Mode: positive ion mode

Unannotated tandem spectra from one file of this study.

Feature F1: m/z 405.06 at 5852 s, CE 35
"387.15","100"; "386.46","33"; "361.33","12"; "287.10","12"; "404.94","12"; "231.14","11"; "331.05","10"; "349.20","9"; "344.12","8"; "332.04","7"; "314.18","7"; "275.97","6"; "342.95","6"; "344.96","6"; "362.29","6"; "392.72","6"; "340.17","5"; "277.19","5"; "348.25","4"; "284.18","4"; "360.07","4"; "364.09","4"; "315.92","4"; "333.24","4"; "329.42","4"; "347.18","4"; "389.89","4"; "346.41","4"

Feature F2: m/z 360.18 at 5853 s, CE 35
"342.08","100"; "316.13","48"; "299.90","40"; "318.15","35"; "336.74","26"; "233.96","18"; "316.92","15"; "244.10","14"; "270.19","13"; "288.00","12"; "201.68","12"; "344.63","12"; "288.67","12"; "343.12","11"; "219.83","11"; "248.11","11"; "290.12","10"; "230.01","10"; "232.68","9"; "290.85","9"; "278.23","9"; "284.10","8"; "271.67","8"; "247.04","8"; "333.15","8"; "305.14","8"; "147.23","7"; "303.38","7"

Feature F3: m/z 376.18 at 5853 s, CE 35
"357.93","100"; "317.99","42"; "312.26","42"; "331.82","38"; "375.80","37"; "347.91","35"; "363.75","34"; "288.10","33"; "304.24","28"; "315.10","28"; "332.81","26"; "352.62","26"; "369.71","23"; "334.91","22"; "300.08","20"; "331.07","15"; "317.15","15"; "325.32","15"; "350.16","14"; "322.88","14"; "359.37","13"; "263.18","13"; "316.06","12"; "348.98","12"; "302.06","12"; "330.04","12"; "286.10","12"; "263.99","11"

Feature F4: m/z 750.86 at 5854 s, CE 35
"733.19","100"; "665.44","86"; "738.89","80"; "475.44","65"; "666.08","53"; "485.23","51"; "565.56","50"; "734.41","49"; "661.52","41"; "467.55","38"; "622.18","35"; "738.18","31"; "353.12","27"; "354.10","23"; "468.32","23"; "508.55","21"; "440.29","19"; "466.79","18"; "422.20","18"; "662.49","17"; "742.00","16"; "457.35","15"; "388.37","15"; "731.05","14"; "732.31","13"; "240.03","13"; "657.18","13"; "450.15","12"

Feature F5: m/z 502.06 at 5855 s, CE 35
"484.23","100"; "438.16","95"; "483.48","72"; "381.98","32"; "366.19","17"; "249.78","17"; "383.24","15"; "426.15","15"; "441.71","15"; "458.36","14"; "461.25","13"; "287.78","12"; "427.22","12"; "336.11","12"; "305.84","11"; "428.36","11"; "318.02","11"; "343.66","11"; "290.05","11"; "493.26","10"; "328.49","10"; "317.21","9"; "485.35","9"; "365.28","8"; "369.95","8"; "456.23","8"; "473.88","7"; "457.30","7"

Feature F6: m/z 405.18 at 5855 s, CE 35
"387.26","100"; "286.81","45"; "404.80","39"; "349.32","33"; "386.10","32"; "230.79","25"; "364.26","22"; "381.86","22"; "388.20","20"; "330.55","19"; "341.09","18"; "331.18","17"; "345.11","16"; "284.94","16"; "346.06","15"; "206.87","15"; "328.10","15"; "389.76","13"; "335.06","13"; "376.81","13"; "362.81","12"; "225.04","11"; "332.79","10"; "360.53","10"; "329.07","10"; "303.82","10"; "403.55","10"; "262.31","10"

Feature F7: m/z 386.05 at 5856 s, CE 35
"368.17","100"; "248.99","90"; "367.09","71"; "385.94","65"; "249.98","22"; "349.98","16"; "119.16","16"; "342.07","16"; "329.04","15"; "244.00","14"; "311.44","14"; "276.60","14"; "332.15","12"; "344.05","12"; "327.20","12"; "369.09","11"; "245.02","11"; "258.13","11"; "227.91","10"; "376.57","10"; "326.49","10"; "330.20","9"; "342.99","9"; "258.90","9"; "315.30","9"; "272.04","9"; "314.17","9"; "240.89","9"

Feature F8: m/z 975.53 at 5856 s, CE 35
"957.34","100"; "958.07","43"; "731.64","37"; "959.16","33"; "910.48","25"; "577.74","22"; "751.69","16"; "915.17","15"; "961.20","15"; "963.74","14"; "613.60","13"; "371.19","12"; "688.69","12"; "686.03","11"; "468.37","10"; "847.75","9"; "961.81","9"; "460.37","9"; "909.15","8"; "712.40","8"; "704.07","8"; "841.60","7"; "893.06","7"; "832.17","7"; "797.04","7"; "297.32","6"; "897.75","6"; "772.78","5"

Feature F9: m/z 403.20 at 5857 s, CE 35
"385.15","100"; "283.11","47"; "347.28","44"; "384.21","32"; "267.18","25"; "403.15","24"; "394.65","23"; "393.68","22"; "358.98","20"; "261.73","19"; "379.05","18"; "288.13","16"; "379.77","16"; "387.95","16"; "330.25","15"; "280.54","15"; "375.04","15"; "284.63","14"; "357.95","14"; "359.79","14"; "360.99","13"; "339.38","13"; "323.04","12"; "386.37","12"; "332.97","12"; "247.96","11"; "342.08","10"; "262.63","9"

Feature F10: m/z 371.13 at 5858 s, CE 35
"352.98","100"; "355.06","28"; "371.04","26"; "224.91","13"; "242.91","13"; "300.32","11"; "296.97","10"; "327.29","10"; "283.37","9"; "362.32","9"; "258.87","8"; "285.22","8"; "286.44","7"; "347.74","7"; "284.54","7"; "361.35","7"; "311.14","7"; "317.28","7"; "326.41","7"; "266.30","6"; "200.99","5"; "329.16","5"; "328.17","5"; "342.95","5"; "333.09","5"; "315.10","5"; "228.16","5"; "172.97","4"

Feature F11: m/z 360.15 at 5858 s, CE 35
"342.27","100"; "316.07","43"; "304.12","35"; "288.01","34"; "298.00","28"; "233.82","27"; "250.25","25"; "341.41","23"; "329.84","22"; "299.72","20"; "240.57","19"; "150.66","18"; "315.26","17"; "301.83","17"; "336.92","17"; "332.78","17"; "289.11","17"; "286.09","17"; "289.87","16"; "343.14","15"; "204.95","15"; "331.81","14"; "296.23","14"; "317.89","13"; "243.98","13"; "345.00","12"; "248.12","12"; "333.79","11"

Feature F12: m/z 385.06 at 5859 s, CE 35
"248.95","100"; "367.19","65"; "366.20","28"; "384.72","15"; "118.92","15"; "265.53","12"; "341.34","11"; "244.17","8"; "213.17","8"; "266.58","7"; "324.46","7"; "212.20","7"; "343.07","7"; "311.30","7"; "321.02","6"; "328.34","6"; "296.32","6"; "230.04","6"; "325.32","5"; "298.14","5"; "254.06","5"; "256.17","5"; "369.20","5"; "326.37","5"; "310.36","5"; "249.93","4"; "356.91","4"; "340.40","4"

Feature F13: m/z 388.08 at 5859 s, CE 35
"369.31","100"; "370.15","85"; "281.08","66"; "387.73","53"; "364.94","38"; "346.67","37"; "263.00","31"; "327.32","29"; "331.47","27"; "315.99","26"; "328.07","24"; "359.92","24"; "367.09","22"; "347.68","19"; "246.51","18"; "264.09","18"; "208.89","17"; "311.51","17"; "317.15","17"; "382.02","17"; "313.07","17"; "271.97","16"; "260.30","16"; "360.98","15"; "377.32","15"; "324.22","15"; "386.27","15"; "203.10","15"

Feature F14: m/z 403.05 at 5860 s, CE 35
"384.29","100"; "385.31","56"; "357.78","41"; "346.83","35"; "288.06","24"; "286.17","23"; "402.93","22"; "261.65","22"; "379.84","19"; "266.08","16"; "267.17","14"; "383.40","13"; "361.25","13"; "339.08","12"; "359.17","12"; "330.02","12"; "265.11","12"; "342.33","11"; "328.38","11"; "332.42","10"; "283.37","10"; "262.90","10"; "393.65","10"; "394.74","10"; "304.14","9"; "281.15","9"; "257.91","9"; "282.59","9"

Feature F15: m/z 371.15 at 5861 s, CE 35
"353.03","100"; "355.20","31"; "327.15","23"; "298.26","19"; "361.89","19"; "242.83","17"; "224.99","16"; "365.67","13"; "296.93","13"; "212.83","12"; "284.94","12"; "329.93","12"; "257.29","10"; "347.92","9"; "281.00","9"; "312.01","9"; "328.94","8"; "300.70","8"; "315.03","8"; "256.69","7"; "326.19","7"; "224.01","7"; "214.06","7"; "353.87","7"; "342.79","6"; "230.64","6"; "328.22","6"; "347.01","6"

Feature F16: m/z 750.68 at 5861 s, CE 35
"665.68","100"; "733.23","96"; "738.68","88"; "475.45","66"; "661.54","55"; "485.35","54"; "467.31","45"; "734.43","41"; "565.64","37"; "730.34","34"; "353.12","32"; "468.32","32"; "732.55","30"; "621.93","28"; "450.22","23"; "741.80","21"; "354.23","20"; "656.79","18"; "440.14","17"; "508.34","16"; "686.25","14"; "409.09","13"; "422.34","12"; "325.41","12"; "685.38","11"; "669.30","11"; "371.35","11"; "240.00","11"

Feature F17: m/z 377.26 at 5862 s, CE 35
"359.26","100"; "169.91","75"; "332.95","74"; "234.25","65"; "319.31","38"; "360.24","36"; "259.20","30"; "333.97","29"; "353.95","27"; "318.60","26"; "334.96","24"; "367.84","24"; "362.21","24"; "303.47","23"; "302.46","21"; "191.00","19"; "331.71","18"; "296.37","18"; "377.27","18"; "287.19","17"; "125.02","16"; "321.17","15"; "315.08","15"; "249.96","15"; "348.97","15"; "314.17","14"; "317.01","14"; "250.91","14"

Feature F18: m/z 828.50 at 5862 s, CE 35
"810.68","100"; "813.45","74"; "798.26","66"; "789.27","62"; "714.24","59"; "641.33","56"; "625.46","54"; "828.37","53"; "709.39","53"; "740.46","51"; "753.54","51"; "419.33","48"; "775.58","47"; "519.68","46"; "811.60","45"; "820.44","44"; "488.72","44"; "684.33","43"; "648.29","40"; "747.53","38"; "771.24","36"; "460.61","35"; "440.44","32"; "734.25","31"; "659.55","30"; "450.45","28"; "666.66","25"; "783.19","24"

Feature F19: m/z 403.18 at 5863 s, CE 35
"385.20","100"; "283.19","42"; "384.33","32"; "347.14","20"; "359.08","16"; "402.81","16"; "266.94","15"; "388.20","15"; "379.84","15"; "393.68","13"; "262.95","12"; "288.52","12"; "358.30","12"; "344.93","11"; "240.67","11"; "362.04","11"; "335.69","11"; "342.89","11"; "386.29","10"; "261.38","10"; "387.26","10"; "361.34","9"; "360.26","9"; "339.24","9"; "331.07","9"; "286.11","9"; "270.10","8"; "265.22","8"

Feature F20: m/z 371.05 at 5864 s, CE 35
"353.15","100"; "352.11","50"; "355.15","36"; "347.63","27"; "243.09","17"; "361.68","16"; "326.13","16"; "327.14","15"; "310.24","15"; "214.09","15"; "365.87","14"; "297.16","14"; "334.37","14"; "357.64","13"; "299.93","12"; "282.19","12"; "225.01","11"; "262.25","11"; "285.09","10"; "308.44","9"; "354.28","9"; "364.89","9"; "256.88","9"; "258.80","9"; "359.14","9"; "315.04","8"; "311.21","8"; "226.45","8"

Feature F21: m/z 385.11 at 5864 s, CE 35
"249.05","100"; "367.18","78"; "366.11","25"; "118.80","10"; "342.63","9"; "340.58","8"; "258.16","8"; "368.31","7"; "313.76","7"; "265.23","7"; "259.06","6"; "267.35","6"; "325.30","6"; "264.53","5"; "213.08","5"; "269.27","5"; "213.99","5"; "321.28","5"; "295.54","5"; "236.32","5"; "343.36","5"; "322.63","5"; "231.05","5"; "356.91","4"; "293.35","4"; "344.10","4"; "310.84","4"; "341.57","4"

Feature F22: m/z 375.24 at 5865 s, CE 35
"357.14","100"; "294.19","45"; "312.18","42"; "334.07","34"; "358.21","30"; "330.99","26"; "314.86","26"; "355.18","25"; "351.97","25"; "173.91","23"; "301.08","21"; "304.81","21"; "284.77","21"; "246.84","16"; "313.29","16"; "299.22","16"; "259.18","15"; "286.36","13"; "172.47","13"; "332.01","12"; "348.10","12"; "329.82","12"; "359.17","12"; "236.91","12"; "311.06","12"; "336.29","12"; "300.34","11"; "190.12","11"

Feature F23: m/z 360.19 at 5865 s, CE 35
"342.23","100"; "350.87","43"; "336.79","41"; "315.88","41"; "359.79","36"; "244.09","32"; "341.51","30"; "234.12","27"; "321.94","27"; "233.40","25"; "285.24","24"; "351.99","24"; "317.70","23"; "316.95","21"; "216.10","21"; "303.93","20"; "299.97","20"; "343.29","18"; "268.18","18"; "247.30","17"; "332.21","16"; "287.31","16"; "290.00","16"; "333.17","13"; "334.02","13"; "286.06","12"; "301.03","12"; "347.93","12"

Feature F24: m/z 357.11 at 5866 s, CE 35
"286.98","100"; "339.19","49"; "356.78","42"; "269.03","40"; "338.22","30"; "285.92","21"; "348.09","20"; "284.97","19"; "271.21","19"; "267.12","17"; "341.25","16"; "312.97","15"; "296.26","15"; "297.13","12"; "329.07","12"; "354.42","11"; "291.02","10"; "333.43","9"; "345.02","9"; "283.21","9"; "315.05","8"; "318.20","8"; "313.85","8"; "276.43","7"; "216.97","7"; "330.05","7"; "316.09","7"; "240.89","7"

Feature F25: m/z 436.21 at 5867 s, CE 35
"418.50","100"; "304.07","97"; "407.73","94"; "417.62","78"; "332.18","73"; "288.17","72"; "345.94","60"; "377.00","60"; "412.91","52"; "363.06","44"; "394.48","43"; "318.12","39"; "391.21","32"; "220.05","30"; "289.88","28"; "372.67","28"; "363.94","28"; "432.31","27"; "427.23","27"; "360.79","26"; "428.06","26"; "344.21","25"; "261.90","25"; "371.74","25"; "376.06","25"; "400.48","23"; "389.89","23"; "362.06","21"

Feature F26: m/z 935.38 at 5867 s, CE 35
"917.85","100"; "866.42","72"; "920.92","65"; "681.81","51"; "919.93","34"; "860.93","25"; "923.33","25"; "784.67","22"; "607.64","19"; "444.31","19"; "923.97","19"; "860.01","17"; "875.66","16"; "793.13","16"; "747.73","15"; "857.24","14"; "517.28","14"; "843.83","14"; "841.69","13"; "495.72","13"; "422.55","13"; "688.52","12"; "640.58","12"; "630.58","11"; "891.05","11"; "443.58","10"; "771.69","10"; "890.38","9"

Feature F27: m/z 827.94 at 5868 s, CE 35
"825.47","100"; "810.68","84"; "809.96","54"; "711.35","52"; "814.72","49"; "573.43","47"; "531.97","37"; "750.61","29"; "773.52","23"; "583.42","21"; "638.67","20"; "755.33","19"; "756.97","19"; "486.34","17"; "686.20","17"; "343.24","17"; "596.24","16"; "571.78","16"; "631.48","15"; "368.47","15"; "591.19","14"; "313.53","14"; "610.47","14"; "809.26","12"; "402.50","11"; "746.30","11"; "586.41","11"; "590.49","11"

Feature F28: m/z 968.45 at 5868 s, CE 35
"796.96","100"; "957.50","82"; "956.26","79"; "952.11","69"; "589.43","49"; "899.31","48"; "806.57","46"; "952.80","43"; "790.87","38"; "686.45","35"; "345.35","34"; "473.50","33"; "763.95","33"; "797.93","32"; "901.70","32"; "600.42","30"; "882.56","30"; "727.37","28"; "705.36","26"; "688.88","26"; "909.74","24"; "859.64","23"; "621.63","22"; "703.44","22"; "876.90","22"; "684.32","20"; "298.26","20"; "903.76","19"

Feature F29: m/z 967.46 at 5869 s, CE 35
"834.69","100"; "796.60","94"; "759.45","38"; "816.84","33"; "901.24","31"; "473.79","30"; "829.33","30"; "828.64","30"; "955.65","26"; "747.96","23"; "513.06","21"; "949.43","21"; "890.60","21"; "588.57","20"; "697.51","20"; "923.20","18"; "686.90","17"; "382.30","16"; "950.24","14"; "894.93","14"; "760.43","13"; "790.37","11"; "704.53","11"; "906.85","11"; "740.75","11"; "381.24","11"; "510.59","10"; "797.61","10"

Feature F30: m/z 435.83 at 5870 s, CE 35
"417.18","100"; "418.24","44"; "377.26","35"; "375.21","30"; "394.01","29"; "298.31","26"; "362.58","25"; "426.53","23"; "379.29","23"; "423.76","21"; "435.89","21"; "390.71","20"; "279.86","19"; "317.13","19"; "316.25","18"; "300.46","18"; "363.95","18"; "287.93","17"; "331.29","17"; "373.14","16"; "264.24","16"; "219.07","15"; "380.09","15"; "320.11","15"; "287.12","15"; "372.40","14"; "345.84","14"; "276.19","14"
